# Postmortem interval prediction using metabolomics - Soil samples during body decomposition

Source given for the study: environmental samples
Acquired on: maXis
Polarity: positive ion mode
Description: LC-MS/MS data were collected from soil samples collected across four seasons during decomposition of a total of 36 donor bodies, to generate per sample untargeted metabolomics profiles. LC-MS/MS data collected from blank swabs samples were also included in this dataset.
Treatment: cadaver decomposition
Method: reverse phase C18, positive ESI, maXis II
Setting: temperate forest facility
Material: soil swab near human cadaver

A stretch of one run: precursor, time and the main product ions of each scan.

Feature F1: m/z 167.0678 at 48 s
85.9652/36
143.0232/39
144.0005/100
161.9905/48
162.0074/80

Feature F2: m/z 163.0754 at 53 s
105.0308/40
105.9578/9
157.9089/5
163.0717/100

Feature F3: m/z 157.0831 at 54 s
83.0847/11
114.2541/3
157.0843/100

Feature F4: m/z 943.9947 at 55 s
247.9326/77
284.8786/83
425.0532/82
578.7922/87
582.1477/80
675.1216/87
747.9416/88
901.9120/97
940.4078/100
940.9901/98

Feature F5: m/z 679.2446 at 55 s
337.0993/41
338.1064/12
365.0308/4
365.1326/100
366.0860/5
366.1375/19

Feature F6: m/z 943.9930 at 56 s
446.0068/6
509.8793/5
524.9922/6
565.9636/7
570.4062/7
631.0253/7
678.9467/6
882.9717/8
921.9770/6
943.9969/100

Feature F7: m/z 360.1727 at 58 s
105.0161/17
105.0334/30
163.0399/35
163.0624/100
164.0747/50
185.0349/20
233.0814/19
234.0669/15
344.1241/20
358.1582/15

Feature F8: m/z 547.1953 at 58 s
233.0262/4
233.0687/12
233.0848/12
337.0994/100
338.1151/17
340.0807/4
341.2112/6
365.1080/4
399.0752/4
524.0886/5

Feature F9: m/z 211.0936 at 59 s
105.0334/28
111.9630/15
123.0480/26
135.1181/16
137.0624/15
149.0567/100
179.0002/12
194.9589/13
195.1243/17
211.0913/71

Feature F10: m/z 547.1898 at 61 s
199.1097/5
233.0756/22
234.0589/4
337.0652/24
337.1040/100
338.0684/5
338.1091/11
380.8895/3
527.1380/5

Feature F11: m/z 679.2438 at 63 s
337.1043/63
338.1153/14
365.1372/100
366.1047/6
366.1388/16

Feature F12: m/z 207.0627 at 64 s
206.0498/25
207.0310/27
207.0624/100
207.0938/40
207.1230/22

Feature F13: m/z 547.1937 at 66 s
174.9572/3
233.0720/13
291.0776/4
320.9342/3
336.9342/3
337.0258/7
337.1031/100
338.0778/9
338.1095/17
339.1028/8

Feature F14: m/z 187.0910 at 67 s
114.9008/4
123.0581/15
157.9711/11
169.0608/15
169.0813/5
181.9455/9
187.0936/100

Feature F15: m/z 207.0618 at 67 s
105.0446/31
189.1119/17
197.0185/15
207.0591/100

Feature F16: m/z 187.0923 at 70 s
126.0622/7
169.0860/47
171.0728/24
187.0900/100

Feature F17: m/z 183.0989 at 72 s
97.9601/68
117.9517/41
125.0553/38
141.0921/13
141.9591/57
159.9485/78
159.9719/83
177.9841/100
180.0157/40

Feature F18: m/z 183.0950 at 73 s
97.9657/100
131.9720/38
137.0938/64
159.9573/71
163.9159/61
164.0751/62
165.1152/76
177.9699/38
179.9757/59

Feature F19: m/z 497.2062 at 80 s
194.9379/4
279.0567/3
289.1278/4
299.0399/3
337.0152/5
337.0983/100
338.0788/14
338.1103/27
339.0885/3
339.1141/4

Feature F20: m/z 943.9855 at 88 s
284.9908/15
337.8503/12
520.8914/12
523.0599/9
635.3177/9
677.9833/17
691.1961/8
789.8533/11
901.9935/8
943.9894/100

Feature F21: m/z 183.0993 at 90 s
108.9482/10
125.0615/8
140.9463/7
159.9680/23
164.0629/6
165.0984/8
177.9562/6
183.0963/100

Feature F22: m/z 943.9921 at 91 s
278.8080/5
472.9828/11
484.8536/11
597.0877/12
847.1604/4
885.0876/12
901.9311/4
943.9904/100

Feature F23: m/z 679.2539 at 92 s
337.1010/62
338.1066/16
339.1020/3
365.0473/4
365.1326/100
366.0521/3
366.1364/23
367.1334/5

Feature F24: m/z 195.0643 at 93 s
94.8815/7
105.0205/5
105.0363/21
195.0614/100

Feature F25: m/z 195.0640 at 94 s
100.0745/10
181.0686/13
188.9745/13
195.0654/100

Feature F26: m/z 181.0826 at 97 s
95.9767/2
111.1100/3
133.0143/3
141.9481/2
159.9404/2
159.9761/5
181.0803/100

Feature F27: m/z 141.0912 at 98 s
91.0473/6
95.0838/28
97.0140/10
97.0551/31
98.9952/10
109.9538/3
113.0635/13
123.0641/12
133.9989/8
141.0882/100

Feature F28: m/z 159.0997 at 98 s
97.0335/15
97.0659/17
99.0810/17
139.0571/17
141.0511/11
141.0888/100
142.0835/13
159.1037/62

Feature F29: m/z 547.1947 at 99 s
233.0726/15
301.1559/3
306.9594/3
336.9936/5
337.1007/100
338.1023/24

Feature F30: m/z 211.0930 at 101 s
105.0037/17
105.0357/32
109.0641/8
111.1134/12
149.0594/100
151.1067/14
154.0252/4
193.0947/11
195.1107/12
204.9754/9

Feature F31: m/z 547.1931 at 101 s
163.0643/6
233.0584/8
233.0847/15
281.0549/4
336.9992/5
337.0325/19
337.1051/100
338.1137/26
339.1017/6
339.2237/4

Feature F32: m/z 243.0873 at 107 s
155.0677/29
163.0170/25
165.0398/23
180.0314/23
182.1518/31
184.9781/29
195.0670/46
225.0606/30
226.1255/23
243.0869/100

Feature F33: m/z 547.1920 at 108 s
205.0786/4
233.0563/6
233.0820/9
337.0997/100
338.0823/12
338.1096/32
339.1142/9
348.0867/3
355.1176/3
365.1239/5

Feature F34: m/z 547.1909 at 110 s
221.0748/4
233.0766/28
250.0788/4
259.0782/5
299.9271/5
337.1013/100
338.0793/20
338.1068/24
348.1171/4
365.0444/4

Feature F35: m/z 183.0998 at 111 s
95.0927/45
97.0656/100
99.0419/74
121.1056/64
137.0601/54
141.9530/51
159.9106/51
159.9734/74
160.9396/49
165.0841/42

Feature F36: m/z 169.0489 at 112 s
83.0496/19
96.0934/4
107.0857/13
109.0519/14
123.0753/7
142.0570/10
151.0707/10
169.0525/100

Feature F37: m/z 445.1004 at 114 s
223.0916/17
233.0756/100
247.0605/22
280.9172/16
287.0927/21
288.0648/24
321.1137/16
338.9084/28
443.1286/17
443.3306/49

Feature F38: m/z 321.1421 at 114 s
89.0291/14
105.0350/11
149.8530/11
193.0613/16
197.0980/11
211.9818/13
267.0478/14
287.0746/11
303.1330/35
321.1445/100

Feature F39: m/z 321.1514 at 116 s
157.0374/16
188.0960/9
223.0537/15
260.1221/17
303.0923/7
303.1378/18
313.1880/13
319.1320/8
319.2354/24
321.1518/100

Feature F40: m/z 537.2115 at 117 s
223.0959/3
225.1119/4
337.0561/19
337.1003/100
338.1031/26
339.1190/3
400.1031/3

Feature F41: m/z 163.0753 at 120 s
105.0362/12
139.9768/6
163.0726/100

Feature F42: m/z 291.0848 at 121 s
95.0889/11
123.0422/46
139.0367/100
140.0310/14
161.0457/11
165.0496/17
169.0452/19
207.0688/13
289.1144/11
291.0818/95

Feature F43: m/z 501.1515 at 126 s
137.0588/100
185.0343/48
255.1178/52
261.0762/56
261.1036/54
281.0571/70
308.0705/53
331.0802/46
365.1472/74
406.1213/58

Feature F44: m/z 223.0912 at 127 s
97.0545/12
99.0428/15
159.9677/16
181.0872/10
191.0785/11
207.0948/13
223.0930/100

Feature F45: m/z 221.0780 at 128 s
109.0910/100

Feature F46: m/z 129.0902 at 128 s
111.0441/20
111.0776/17
112.0832/7
129.0867/100

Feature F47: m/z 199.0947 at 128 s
95.0419/17
104.0117/13
121.0674/21
163.0548/21
163.1116/22
177.9420/33
180.1457/21
181.0856/100
181.1127/18
199.0914/70

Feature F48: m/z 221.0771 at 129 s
109.1008/12
161.0925/21
174.0393/17
183.0597/17
221.0737/100

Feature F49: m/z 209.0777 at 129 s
97.1033/24
149.0603/64
167.0658/14
177.0565/22
181.0460/17
191.1407/17
194.0158/20
209.0763/100

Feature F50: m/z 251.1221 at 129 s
95.0827/5
161.0686/9
181.0428/6
185.0439/2
187.0747/6
216.1830/10
217.1146/14
223.0326/3
251.1219/100

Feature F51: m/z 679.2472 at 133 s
337.1036/63
338.1109/14
339.1179/4
365.1352/100
366.1341/32
367.1344/3

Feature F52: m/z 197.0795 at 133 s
95.0433/12
105.0351/32
122.0083/14
125.0574/15
135.1137/10
151.0300/17
152.0471/15
179.0412/12
181.0870/14
197.0780/100

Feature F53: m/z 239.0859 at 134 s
84.0903/19
105.0357/22
133.0221/15
133.0852/13
163.0732/90
165.0531/18
199.0592/15
220.1069/17
221.1374/14
239.0887/100

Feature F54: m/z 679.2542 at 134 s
337.0330/4
337.1007/52
338.1097/7
365.1317/100
366.1351/23

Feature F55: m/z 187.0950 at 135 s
99.0033/13
123.0754/14
124.0848/8
146.9199/13
151.0126/14
151.0408/14
163.1020/18
169.0809/53
170.1024/14
187.0938/100

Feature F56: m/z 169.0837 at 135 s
105.0355/49
105.0675/58
123.0549/47
124.0739/47
125.0485/67
128.9652/41
131.0878/38
151.0405/63
151.0770/77
169.0823/100

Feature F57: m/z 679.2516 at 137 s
243.0975/3
337.0120/3
337.1052/51
338.1088/12
365.1345/100
366.1386/24
367.1342/5

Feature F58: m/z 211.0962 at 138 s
105.0428/17
111.0775/17
125.0982/14
135.0458/15
149.0554/100
153.0913/28
167.0645/13
183.0967/15
186.9496/20
193.1220/17

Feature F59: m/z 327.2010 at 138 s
133.0742/46
167.0333/50
167.0670/58
177.1162/100
195.0745/42
241.0202/42
261.0572/42
285.2551/44
293.0154/51
307.1135/43

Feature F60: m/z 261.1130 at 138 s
153.0867/54
179.0756/81
189.0420/64
201.1067/57
215.0513/63
221.0300/56
225.1054/92
243.0586/90
244.0846/56
249.1098/100
